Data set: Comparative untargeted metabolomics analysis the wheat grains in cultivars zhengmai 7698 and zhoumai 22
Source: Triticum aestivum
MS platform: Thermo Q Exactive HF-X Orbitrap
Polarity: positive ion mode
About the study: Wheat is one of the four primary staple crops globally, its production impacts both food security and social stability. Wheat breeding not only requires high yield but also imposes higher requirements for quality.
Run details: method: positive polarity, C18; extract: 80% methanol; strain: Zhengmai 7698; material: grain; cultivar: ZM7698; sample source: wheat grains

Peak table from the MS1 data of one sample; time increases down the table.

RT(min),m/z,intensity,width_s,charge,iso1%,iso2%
10.36,338.2771,3.3e6,15,-,-,-
10.38,647.4866,9.7e6,10,1,39,-
10.38,503.3709,9.4e6,6,1,31,-
10.38,395.2079,8.0e6,7,-,-,-
10.38,669.4704,5.5e6,11,1,43,-
10.38,749.5074,4.9e6,7,1,52,-
10.38,783.3965,4.7e6,7,-,-,-
10.38,593.5155,4.3e6,12,1,42,-
10.38,745.4783,4.2e6,6,-,-,-
10.38,645.4714,3.4e6,9,-,-,-
10.38,709.3909,3.3e6,6,-,-,-
10.39,647.4209,2.4e7,5,1,36,9
10.39,661.4647,2.2e7,6,1,40,-
10.39,683.4835,1.7e7,11,1,45,-
10.39,375.2958,1.6e7,6,1,28,11
10.39,685.4650,1.5e7,7,1,48,-
10.39,259.2454,1.4e7,39,-,-,-
10.39,951.7252,1.2e7,9,1,64,-
10.39,1208.0027,9.5e6,9,1,71,34
10.39,677.4602,7.0e6,18,1,53,-
10.39,505.1738,7.0e6,8,-,-,-
10.39,715.4076,7.0e6,5,1,35,-
10.39,603.5322,6.5e6,21,-,-,-
10.39,641.4039,6.0e6,5,-,-,-
10.39,535.3600,5.9e6,4,1,34,-
10.39,762.5904,4.9e6,12,-,-,-
10.39,951.6020,4.5e6,8,1,74,-
10.39,704.6162,4.4e6,13,1,63,-
10.39,421.3670,4.2e6,5,-,-,-
10.39,373.2254,3.8e6,5,-,-,-
10.40,551.4344,1.6e7,5,1,37,-
10.40,345.2306,1.1e7,6,1,22,-
10.40,893.7182,1.1e7,5,1,62,28
10.40,375.2192,8.9e6,6,-,-,-
10.40,431.1692,8.2e6,9,1,20,-
10.40,789.5128,8.0e6,8,1,42,-
10.40,295.1945,7.3e6,6,-,-,-
10.40,857.6557,7.0e6,4,1,69,-
10.40,583.4605,6.5e6,5,1,34,-
10.40,573.4171,6.3e6,5,-,-,-
10.40,363.1818,6.2e6,7,-,-,-
10.40,403.3183,5.5e6,5,-,-,-
10.40,717.5271,4.1e6,6,1,57,-
10.40,361.2801,4.1e6,6,-,-,-
10.40,343.1928,3.5e6,5,-,-,-
10.40,950.7133,3.4e6,20,-,-,-
10.40,925.6438,3.4e6,5,-,-,-
10.41,389.3389,9.5e6,6,1,24,-
10.41,343.2693,5.6e6,6,-,-,-
10.41,1086.8042,5.1e6,5,1,73,-
10.41,1082.7733,4.6e6,5,1,57,-
10.42,499.1565,7.0e6,10,-,-,-
10.42,256.0792,5.5e6,41,-,-,-
10.42,615.4186,3.7e6,8,-,-,-
10.42,604.5395,3.4e6,7,-,-,-
10.43,433.4039,2.3e7,9,1,34,-
10.43,449.3031,2.0e7,3,1,29,-
10.43,659.4488,9.6e6,8,1,42,-
10.43,615.5546,8.5e6,13,1,43,-
10.43,349.2714,5.9e6,6,-,-,-
10.43,927.7246,5.2e6,10,1,78,-
10.43,433.3076,5.1e6,7,-,-,-
10.43,820.5470,5.0e6,18,-,-,-
10.43,851.3823,3.7e6,7,-,-,-
10.44,539.3918,2.0e7,6,1,29,-
10.44,425.3774,1.3e7,5,1,27,-
10.44,562.1641,1.1e7,4,1,19,-
10.44,407.3671,5.6e6,5,-,-,-
10.44,949.7095,5.5e6,11,-,-,-
10.44,365.3027,5.0e6,6,-,-,-
10.44,495.3085,4.9e6,5,-,-,-
10.44,667.5268,4.5e6,13,1,44,-
10.44,483.3820,4.2e6,5,-,-,-
10.45,507.3654,1.2e7,6,1,27,-
10.45,641.1486,7.0e6,5,-,-,-
10.45,347.2943,6.7e6,5,-,-,-
10.45,573.1628,6.3e6,9,-,-,-
10.45,463.3186,6.3e6,6,1,34,-
10.45,377.3032,4.2e6,6,-,-,-
10.46,409.3463,6.8e6,11,1,33,-
10.46,721.3566,6.7e6,6,1,50,-
10.46,335.2920,5.3e6,6,-,-,-
10.46,421.3074,3.9e6,5,-,-,-
10.46,798.5627,7.8e6,15,-,-,-
10.46,481.3301,6.3e6,8,-,-,-
10.46,517.3278,4.1e6,9,-,-,-
10.46,334.3105,3.3e6,8,-,-,-
10.47,463.2608,1.8e7,4,1,27,-
10.47,1039.7934,1.6e7,4,1,75,26
10.47,467.3498,1.1e7,5,1,34,-
10.47,207.1017,1.0e7,5,-,-,-
10.47,481.3655,1.0e7,6,1,35,-
10.47,233.1174,1.0e7,5,-,-,-
10.47,780.5934,4.5e6,12,1,53,-
10.47,221.1173,4.1e6,6,-,-,-
10.47,289.1799,4.1e6,5,-,-,-
10.47,390.7460,3.7e6,15,-,-,-
10.48,356.2924,1.2e7,8,-,-,-
10.48,429.2974,1.1e7,6,1,36,-
10.48,343.2265,7.7e6,5,1,23,-
